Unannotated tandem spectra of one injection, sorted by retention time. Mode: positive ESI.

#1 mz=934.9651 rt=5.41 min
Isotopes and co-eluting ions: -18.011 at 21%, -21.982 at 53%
515.007 67
515.023 33
524.934 33
606.967 67
688.946 100
688.979 67
703.015 67
770.970 100
784.993 67
852.953 67

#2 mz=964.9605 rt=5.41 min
269.001 20
433.012 20
620.978 20
636.953 55
702.981 37
718.931 33
784.966 34
800.920 100
882.950 27
882.962 36

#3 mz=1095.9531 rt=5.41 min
269.001 67
931.913 67
931.978 67
932.008 67
972.932 100
972.967 100
1013.930 100
1014.015 67
1054.915 100
1054.947 67

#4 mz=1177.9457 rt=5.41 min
1014.019 50
1014.498 50
1054.902 50
1054.947 75
1054.993 50
1095.955 100
1095.973 75
1096.011 50
1136.995 50
1177.961 50

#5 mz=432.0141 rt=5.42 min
156.014 75
156.023 25
208.004 25
229.983 25
229.996 25
268.029 25
350.007 100
350.041 25
372.010 25

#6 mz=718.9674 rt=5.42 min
104.994 14
186.997 20
268.984 14
269.012 14
292.953 14
308.913 20
308.928 100
390.933 27
472.922 27
472.944 27

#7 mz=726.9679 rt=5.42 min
104.995 9
128.965 9
186.997 9
269.008 14
316.912 18
398.919 87
480.920 100
562.935 83
644.932 23
644.957 9

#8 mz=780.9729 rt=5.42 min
120.958 25
186.999 50
202.962 25
268.987 75
269.005 75
284.963 50
284.984 100
433.000 75
448.964 50
448.982 50

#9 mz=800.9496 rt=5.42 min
269.001 60
308.941 60
374.968 40
390.947 60
472.956 100
538.957 80
538.983 80
554.929 60
554.978 60
636.949 60

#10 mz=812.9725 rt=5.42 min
186.989 100
268.989 100
559.111 50
567.063 100
588.968 50
753.230 50
753.334 50
782.892 50

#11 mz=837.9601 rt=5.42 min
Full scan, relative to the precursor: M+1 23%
104.983 14
128.952 14
186.993 28
268.994 100
269.010 58
292.958 21
433.000 14
509.974 14
714.958 14
755.967 14

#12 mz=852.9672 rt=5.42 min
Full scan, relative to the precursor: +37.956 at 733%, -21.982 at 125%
186.989 33
268.980 33
269.008 33
270.009 33
456.934 33
524.921 33
606.994 67
620.974 67
688.943 67
688.968 100

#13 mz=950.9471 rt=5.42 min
622.993 30
644.918 42
704.965 35
726.926 100
786.987 54
808.934 91
868.963 32
869.005 45
890.931 57
890.964 43

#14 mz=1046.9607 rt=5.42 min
268.994 28
636.963 28
718.950 35
784.946 28
800.912 71
800.972 64
882.958 100
883.000 38
964.932 49
964.984 53

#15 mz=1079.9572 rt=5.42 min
268.978 33
284.960 67
284.970 33
366.967 33
432.977 33
433.009 100
515.026 100
530.965 67
530.978 33
916.024 67

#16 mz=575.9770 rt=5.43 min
186.995 75
202.964 75
268.998 50
292.953 100
308.936 75
330.029 50
330.059 50
374.973 75
412.046 75
456.967 75

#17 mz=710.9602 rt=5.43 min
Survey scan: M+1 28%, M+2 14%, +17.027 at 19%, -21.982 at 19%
104.991 40
120.964 60
202.964 100
268.998 80
284.960 40
300.941 40
382.944 40
383.093 40
487.065 40
644.900 40

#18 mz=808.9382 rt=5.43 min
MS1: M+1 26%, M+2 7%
268.991 14
292.960 14
292.974 9
398.908 19
480.929 49
480.951 57
562.942 83
644.946 100
726.930 33
726.956 41

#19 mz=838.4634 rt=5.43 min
104.994 40
128.947 20
128.955 20
186.985 40
187.999 20
268.998 100
269.999 40
292.958 60
292.972 20
832.885 40

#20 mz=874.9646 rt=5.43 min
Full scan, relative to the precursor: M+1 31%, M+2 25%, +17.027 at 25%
104.985 50
104.994 50
120.962 25
186.993 75
268.996 100
284.970 75
433.000 50
464.968 50
530.955 50
546.953 50

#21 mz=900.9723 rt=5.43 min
186.991 40
268.984 40
268.998 40
408.971 40
432.985 40
572.941 60
572.978 80
654.949 60
736.982 100
758.914 80

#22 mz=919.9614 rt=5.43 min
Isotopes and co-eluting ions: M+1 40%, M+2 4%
186.983 19
186.997 51
268.998 100
714.939 23
714.962 29
755.951 28
796.929 19
796.968 30
837.950 14
837.970 19

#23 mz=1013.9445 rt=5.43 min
268.991 47
808.898 47
808.930 47
849.935 62
890.897 78
890.964 100
931.896 62
931.930 62
931.969 78
931.995 78

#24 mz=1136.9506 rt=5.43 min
726.945 15
808.926 19
808.950 19
890.901 19
890.951 26
972.945 82
1013.943 15
1054.938 100
1095.973 19
1136.962 55

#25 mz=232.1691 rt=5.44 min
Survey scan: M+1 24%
133.087 10
160.067 10
161.092 100
232.173 77

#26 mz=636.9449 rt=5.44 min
104.998 25
144.929 77
186.989 25
187.003 25
226.976 25
268.994 25
292.955 38
292.979 38
308.931 100
390.994 38

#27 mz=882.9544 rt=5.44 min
186.993 41
268.991 27
472.938 41
538.967 41
538.990 41
554.938 68
620.999 41
636.945 82
636.995 68
718.954 100

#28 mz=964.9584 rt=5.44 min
620.946 54
636.942 94
636.992 43
718.909 53
718.931 74
718.995 43
800.948 100
882.937 53
882.966 64
883.004 43

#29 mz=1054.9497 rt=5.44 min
268.989 8
644.914 8
726.934 13
726.956 13
808.938 40
890.947 74
931.935 13
972.962 100
1013.988 11
1054.961 32

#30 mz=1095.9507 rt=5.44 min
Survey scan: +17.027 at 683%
890.939 34
890.964 34
931.969 46
972.927 100
972.984 57
1013.903 46
1013.952 64
1013.988 46
1014.015 46
1054.938 65

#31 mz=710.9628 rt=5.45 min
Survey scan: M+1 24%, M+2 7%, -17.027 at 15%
104.991 63
186.997 32
202.962 32
268.993 100
284.972 63
292.962 32
300.946 63
382.952 32
644.903 48
644.932 48

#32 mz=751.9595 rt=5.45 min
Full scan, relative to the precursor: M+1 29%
104.988 25
186.993 50
202.976 50
268.998 100
284.977 75
342.032 50
504.881 50
587.867 75
587.891 75
726.975 50

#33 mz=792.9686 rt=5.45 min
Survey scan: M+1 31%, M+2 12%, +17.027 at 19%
104.983 25
104.996 50
186.999 100
202.976 50
269.003 100
270.006 25
284.977 75
300.951 50
448.975 50
464.944 75

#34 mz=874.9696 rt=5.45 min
104.995 60
186.993 40
268.980 40
268.996 80
284.951 40
448.964 40
449.017 40
464.956 60
530.994 100
546.936 40

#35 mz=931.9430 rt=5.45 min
186.991 53
268.993 88
292.965 35
604.044 35
644.943 35
726.956 53
767.901 53
767.944 100
808.949 71
849.947 71

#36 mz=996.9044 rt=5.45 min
268.996 18
668.878 18
668.918 27
750.859 18
750.886 45
750.913 27
750.940 27
832.909 100
914.939 95
996.908 36

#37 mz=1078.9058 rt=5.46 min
268.989 12
433.995 6
832.905 12
914.854 18
914.884 24
996.833 12
996.855 18
996.895 100
996.944 18
1037.919 18

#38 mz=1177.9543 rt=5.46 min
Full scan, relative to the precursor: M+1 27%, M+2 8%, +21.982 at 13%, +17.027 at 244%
268.996 34
1013.898 51
1013.942 34
1013.987 51
1014.005 34
1054.915 34
1054.969 51
1095.935 100
1136.985 68
1136.999 68

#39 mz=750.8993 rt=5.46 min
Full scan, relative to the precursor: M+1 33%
128.952 33
269.007 33
422.875 33
422.887 33
504.855 33
504.893 89
586.889 97
586.923 100
668.892 44
668.929 33

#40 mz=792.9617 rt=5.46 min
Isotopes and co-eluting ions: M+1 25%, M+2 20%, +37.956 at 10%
202.974 75
268.996 75
269.010 75
284.982 100
382.966 50
448.952 50
448.975 75
464.934 50
465.107 50
546.940 50

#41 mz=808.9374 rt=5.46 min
186.997 20
268.989 17
269.003 24
292.957 16
398.925 26
480.919 87
480.966 12
562.925 100
644.921 92
726.929 73

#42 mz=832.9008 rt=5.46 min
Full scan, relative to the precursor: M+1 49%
187.003 12
268.987 12
269.000 12
504.890 18
586.862 24
586.879 46
644.917 12
668.878 95
668.918 100
750.890 96

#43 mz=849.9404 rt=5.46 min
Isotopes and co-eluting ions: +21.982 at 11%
104.991 25
128.958 25
186.989 37
268.991 100
292.965 37
644.907 25
644.932 25
726.910 37
726.952 37
767.933 37

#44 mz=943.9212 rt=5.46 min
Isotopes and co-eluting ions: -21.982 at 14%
614.952 67
616.081 67
697.967 67
738.963 100
779.910 100
779.930 67
820.903 100
820.931 100
861.898 100
861.980 100

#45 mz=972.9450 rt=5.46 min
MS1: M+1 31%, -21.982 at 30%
268.993 12
269.014 9
644.935 45
726.933 66
808.937 94
849.918 15
849.955 29
890.943 100
931.930 12
972.940 22

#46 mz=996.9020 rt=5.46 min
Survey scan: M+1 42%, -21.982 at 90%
269.003 24
750.871 24
750.902 24
832.901 87
832.933 93
914.850 36
914.879 60
914.943 100
914.969 48
955.960 36

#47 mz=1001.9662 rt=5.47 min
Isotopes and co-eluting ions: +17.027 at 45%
186.995 47
268.993 100
269.028 23
796.944 47
796.984 47
837.945 67
878.962 97
919.953 58
919.983 46
920.000 35

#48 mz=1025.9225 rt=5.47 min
268.993 67
616.015 67
616.046 67
861.943 67
861.964 67
902.920 100
943.902 67
943.954 100
984.907 100
984.947 67

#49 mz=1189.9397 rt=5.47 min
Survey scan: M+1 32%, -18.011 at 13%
1025.974 40
1066.952 60
1107.844 40
1107.900 60
1107.919 100
1107.947 80
1108.017 40
1129.969 40
1148.919 80
1148.962 60

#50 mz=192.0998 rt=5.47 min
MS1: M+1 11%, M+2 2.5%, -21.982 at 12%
192.108 100
192.120 20

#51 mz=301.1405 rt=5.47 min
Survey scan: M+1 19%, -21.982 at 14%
62.988 50
118.966 100
118.978 50
136.939 100

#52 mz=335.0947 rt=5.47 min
104.999 50
119.995 50
128.957 100
205.984 100
317.105 50

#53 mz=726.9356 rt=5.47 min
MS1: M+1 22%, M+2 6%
128.950 14
186.995 8
268.996 14
292.950 8
316.914 37
398.936 57
480.931 100
562.927 77
644.917 13
644.953 11

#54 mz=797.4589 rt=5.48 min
104.985 20
128.952 40
186.997 80
187.989 20
268.989 100
292.969 60
292.981 20
408.936 20
409.141 20
644.988 20

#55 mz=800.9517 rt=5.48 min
268.989 37
308.928 37
308.940 25
390.935 37
390.963 25
472.910 49
472.955 37
538.956 37
554.934 100
636.948 49

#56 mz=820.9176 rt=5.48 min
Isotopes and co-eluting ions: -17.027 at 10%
128.950 100
186.989 50
268.989 75
269.003 75
269.023 50
292.955 75
432.994 50
656.891 50
678.891 50
697.893 50

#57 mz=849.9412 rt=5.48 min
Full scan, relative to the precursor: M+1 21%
186.999 34
268.998 100
292.955 34
292.972 34
644.928 34
685.939 34
685.968 34
726.914 51
726.993 34
767.932 34

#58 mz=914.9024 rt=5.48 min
268.998 14
586.858 21
587.069 14
668.885 51
668.910 38
750.874 50
750.901 100
791.893 14
791.925 21
832.896 56

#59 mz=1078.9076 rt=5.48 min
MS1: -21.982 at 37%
832.871 43
832.916 35
914.887 46
914.917 58
955.924 26
996.890 100
996.930 83
996.965 75
1037.918 26
1078.896 50

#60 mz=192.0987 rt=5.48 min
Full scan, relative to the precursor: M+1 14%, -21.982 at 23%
192.098 100
192.116 41

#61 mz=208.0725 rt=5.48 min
208.074 100

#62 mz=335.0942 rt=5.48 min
120.001 50
128.949 75
203.048 50
205.978 100
335.092 100

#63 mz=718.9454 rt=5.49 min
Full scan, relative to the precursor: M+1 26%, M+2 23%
144.925 51
292.948 38
292.967 25
308.938 100
374.954 38
390.938 51
390.966 25
456.954 51
472.931 51
554.924 51

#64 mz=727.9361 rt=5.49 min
128.952 40
187.004 40
268.998 40
480.919 100
480.959 60
481.918 100
562.927 80
563.918 60
563.938 60
645.924 60

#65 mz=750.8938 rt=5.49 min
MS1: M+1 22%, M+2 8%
128.954 21
268.979 7
268.996 14
292.952 7
422.875 14
422.895 14
504.896 59
586.909 100
668.845 14
668.892 40

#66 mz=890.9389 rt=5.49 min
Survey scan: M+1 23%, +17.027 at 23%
187.000 9
269.003 33
480.931 19
562.901 25
562.931 47
644.924 100
726.955 96
808.937 69
808.977 44
890.950 14

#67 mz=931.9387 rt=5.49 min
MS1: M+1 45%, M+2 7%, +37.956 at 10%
186.993 40
269.003 60
604.034 40
767.940 100
767.983 60
808.929 80
808.957 80
849.913 60
849.946 60
849.983 100

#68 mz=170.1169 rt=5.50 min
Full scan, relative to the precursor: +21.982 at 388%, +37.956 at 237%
96.081 18
128.070 35
170.117 100

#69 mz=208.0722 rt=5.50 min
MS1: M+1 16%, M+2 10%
208.048 33
208.079 100

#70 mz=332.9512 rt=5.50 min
128.951 100
144.921 2

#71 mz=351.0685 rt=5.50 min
104.992 100
186.997 10

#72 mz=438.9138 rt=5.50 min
104.994 55
128.947 100
158.022 11
186.989 11
193.091 11
193.109 11
234.909 82
274.908 97
316.918 33
357.067 22

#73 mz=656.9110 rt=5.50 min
104.991 40
128.947 100
186.997 40
247.087 20
268.991 40
292.963 60
329.003 80
329.065 40
411.088 40
411.125 40

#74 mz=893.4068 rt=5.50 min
128.952 25
268.989 25
284.965 25
433.000 25
565.014 25
586.893 25
668.889 50
863.360 75
863.372 100
863.426 50

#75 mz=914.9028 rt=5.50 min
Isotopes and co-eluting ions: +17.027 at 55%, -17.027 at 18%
586.900 45
668.886 89
668.904 56
668.944 22
750.876 100
750.906 97
791.863 22
791.922 34
832.930 67
832.950 55

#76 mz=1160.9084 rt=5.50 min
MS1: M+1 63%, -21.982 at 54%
832.909 25
832.930 25
898.943 25
914.906 25
996.869 50
996.923 75
996.998 50
1078.889 50
1078.944 100
1160.906 99

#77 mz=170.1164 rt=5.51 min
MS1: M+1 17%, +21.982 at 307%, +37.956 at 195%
81.042 100
82.064 100
110.066 100
128.068 100
128.084 100

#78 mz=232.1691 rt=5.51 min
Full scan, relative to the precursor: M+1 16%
132.078 22
133.078 7
133.092 15
146.060 7
160.072 30
160.083 15
161.078 86
170.123 7
232.171 100

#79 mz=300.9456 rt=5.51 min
62.979 50
134.018 50
136.942 100

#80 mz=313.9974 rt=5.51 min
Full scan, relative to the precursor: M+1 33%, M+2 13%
134.013 100
149.990 100

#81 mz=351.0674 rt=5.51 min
104.992 100
186.993 17

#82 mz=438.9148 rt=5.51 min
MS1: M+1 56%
104.995 31
128.949 44
192.095 6
226.045 13
234.917 38
274.908 100
316.918 19
316.938 13
357.046 13
357.059 13

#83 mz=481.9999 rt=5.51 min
104.989 31
128.949 46
128.957 31
153.988 100
186.993 15
234.909 46
235.920 31
235.996 62
316.918 31
317.919 31

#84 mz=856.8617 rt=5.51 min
128.949 25
432.980 25
516.970 25
529.014 50
570.905 25
610.833 50
610.882 50
692.839 100
774.841 75
774.892 50

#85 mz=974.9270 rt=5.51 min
750.876 50
750.903 50
808.946 50
810.910 50
832.901 75
892.916 50
914.889 75
914.935 100
915.416 50
930.923 50

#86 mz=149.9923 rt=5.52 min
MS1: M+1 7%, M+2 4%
61.015 100

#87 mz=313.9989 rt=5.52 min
128.947 15
134.026 29
149.998 100

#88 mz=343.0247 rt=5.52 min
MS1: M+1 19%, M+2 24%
128.949 28
134.018 14
149.995 100

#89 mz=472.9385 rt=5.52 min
62.986 34
128.952 80
144.925 100
144.976 11
144.985 23
186.989 23
186.999 11
226.988 80
279.970 11
316.930 11

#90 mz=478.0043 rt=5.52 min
128.954 11
134.011 16
149.992 100
216.026 5
231.984 5
298.027 5
316.927 5
396.151 5

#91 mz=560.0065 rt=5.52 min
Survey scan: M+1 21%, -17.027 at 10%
128.946 27
134.014 40
149.993 100
202.968 27
216.020 27
231.980 27
265.023 27
298.032 53
313.994 100
314.014 66

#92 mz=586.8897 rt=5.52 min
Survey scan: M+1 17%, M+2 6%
128.950 25
134.013 13
144.925 25
340.036 25
340.876 38
341.055 25
341.068 25
422.872 100
444.929 63
504.902 25

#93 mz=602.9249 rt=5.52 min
128.957 36
134.019 36
149.997 36
186.999 36
245.043 36
274.914 54
274.928 36
316.927 71
356.912 100
438.920 71

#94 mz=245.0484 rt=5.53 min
80.950 7
134.016 100

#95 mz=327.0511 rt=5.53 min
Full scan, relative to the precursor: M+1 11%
134.019 100

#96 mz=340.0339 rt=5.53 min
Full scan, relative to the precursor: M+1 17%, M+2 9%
124.935 18
134.013 18
142.940 9
146.917 9
176.034 100
176.058 18
239.962 9
239.975 9
257.993 9

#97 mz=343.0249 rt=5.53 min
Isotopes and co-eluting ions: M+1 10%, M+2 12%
134.014 37
134.029 18
142.945 9
149.997 100
176.027 9
183.147 9

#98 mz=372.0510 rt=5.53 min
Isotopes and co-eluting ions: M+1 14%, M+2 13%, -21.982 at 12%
128.952 9
134.018 18
134.026 9
149.990 100
198.025 4

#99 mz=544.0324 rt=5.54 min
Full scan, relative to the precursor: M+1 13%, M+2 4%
104.980 4
128.957 22
134.018 88
186.997 4
216.022 18
268.998 9
298.027 100
321.973 4
350.993 9
380.010 4

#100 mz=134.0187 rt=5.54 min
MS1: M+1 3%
68.045 100

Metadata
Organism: Homo sapiens
Mass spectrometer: ABI Sciex 6600 TripleTOF
Material: Cultured cells
Strain: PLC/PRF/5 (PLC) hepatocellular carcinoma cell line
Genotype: wild type
This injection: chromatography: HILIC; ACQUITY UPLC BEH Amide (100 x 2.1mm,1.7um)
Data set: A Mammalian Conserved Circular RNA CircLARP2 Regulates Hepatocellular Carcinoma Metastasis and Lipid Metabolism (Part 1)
